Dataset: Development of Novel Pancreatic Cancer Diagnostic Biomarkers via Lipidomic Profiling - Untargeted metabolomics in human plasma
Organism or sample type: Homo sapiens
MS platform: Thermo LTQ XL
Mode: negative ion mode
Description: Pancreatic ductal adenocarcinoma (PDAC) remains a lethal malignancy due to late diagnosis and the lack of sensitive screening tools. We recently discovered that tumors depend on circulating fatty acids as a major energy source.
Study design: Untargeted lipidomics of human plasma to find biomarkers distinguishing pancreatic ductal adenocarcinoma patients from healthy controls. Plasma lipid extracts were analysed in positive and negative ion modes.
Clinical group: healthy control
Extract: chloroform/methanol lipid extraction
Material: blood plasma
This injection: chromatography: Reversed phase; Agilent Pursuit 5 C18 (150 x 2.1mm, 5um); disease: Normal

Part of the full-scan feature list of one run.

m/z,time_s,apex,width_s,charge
173.1,408,9.6e4,45,-
719.5,408,4.5e4,7,-
293.2,408,3.4e4,57,-
229.2,413,7.3e4,16,-
257.2,413,6.5e4,44,-
215.2,413,5.3e4,69,-
285.2,413,5.2e4,63,-
745.5,415,5.2e4,10,-
229.2,425,6.4e4,26,-
169.0,425,2.8e4,642,-
249.0,427,3.0e4,16,-
215.2,430,4.7e4,4,-
213.0,430,2.4e4,76,-
103.0,431,3.0e4,19,-
215.2,432,4.1e4,4,-
383.4,434,2.4e4,5,-
187.1,437,7.8e4,72,-
215.2,437,4.9e4,10,-
159.1,437,4.7e4,48,-
173.1,438,1.3e5,33,-
138.0,438,2.8e4,27,-
131.1,438,2.6e4,13,-
145.1,442,4.3e4,50,-
824.5,443,2.9e4,5,-
747.6,452,2.5e5,8,1
737.5,452,1.2e4,4,-
115.9,453,8.4e3,3,-
850.6,460,6.0e4,10,1
313.3,462,1.3e4,9,-
327.3,463,1.3e4,12,-
293.2,463,1.1e4,4,-
582.5,467,1.5e4,4,-
826.6,468,8.7e4,9,1
251.1,472,1.7e4,50,-
804.6,477,1.7e4,11,-
802.6,480,1.4e5,13,1
250.1,483,1.2e5,63,-
239.1,487,1.4e4,51,-
187.1,491,3.9e4,23,-
201.1,491,3.1e4,8,-
131.1,492,1.6e4,18,-
828.6,499,3.7e4,20,1
395.4,503,4.8e4,11,-
257.2,503,3.7e4,19,-
285.2,503,3.5e4,23,-
187.1,503,3.0e4,20,-
748.5,504,8.0e4,6,1
409.4,504,3.7e4,12,-
299.3,504,3.6e4,17,-
423.4,504,3.4e4,12,-
313.3,504,2.9e4,17,-
355.3,504,2.8e4,13,-
437.4,504,2.7e4,11,-
369.3,504,2.5e4,11,-
113.0,508,8.6e5,10,-
103.0,508,3.1e4,10,-
157.0,508,3.1e4,12,-
381.4,509,4.7e4,11,-
181.0,509,3.9e4,13,-
698.5,509,3.2e4,5,-
327.3,509,3.0e4,15,-
341.3,509,2.8e4,16,-
139.0,509,2.1e4,8,-
130.0,509,3.1e4,8,-
243.2,510,3.5e4,29,-
201.1,510,2.8e4,15,-
249.0,510,2.6e4,4,-
213.0,511,2.2e4,159,-
201.1,515,3.4e4,6,-
775.6,518,4.1e4,8,1
201.1,519,2.8e4,7,-
878.6,523,1.4e4,4,-
250.1,529,1.1e5,55,-
804.6,529,8.8e4,12,1
251.1,531,1.8e4,43,-
327.3,538,1.3e4,15,-
854.6,538,3.9e4,11,1
239.1,538,1.6e4,43,-
138.0,544,2.4e4,94,-
293.2,544,1.3e4,6,-
830.6,552,7.0e4,15,1
173.1,565,1.0e5,14,-
201.1,567,5.4e4,16,-
201.1,572,5.6e4,6,-
173.1,573,1.0e5,6,-
243.2,575,4.6e4,17,-
131.1,582,2.3e4,58,-
159.1,583,4.3e4,54,-
243.2,585,4.1e4,10,-
145.1,585,4.1e4,60,-
341.3,585,1.9e4,31,-
173.1,586,1.1e5,11,-
187.1,586,6.7e4,53,-
215.2,587,4.4e4,45,-
173.1,588,1.1e5,9,-
201.1,588,5.8e4,19,-
157.0,588,1.7e4,6,-
243.2,591,4.5e4,10,-
201.1,593,5.5e4,8,-
157.0,594,1.6e4,5,-
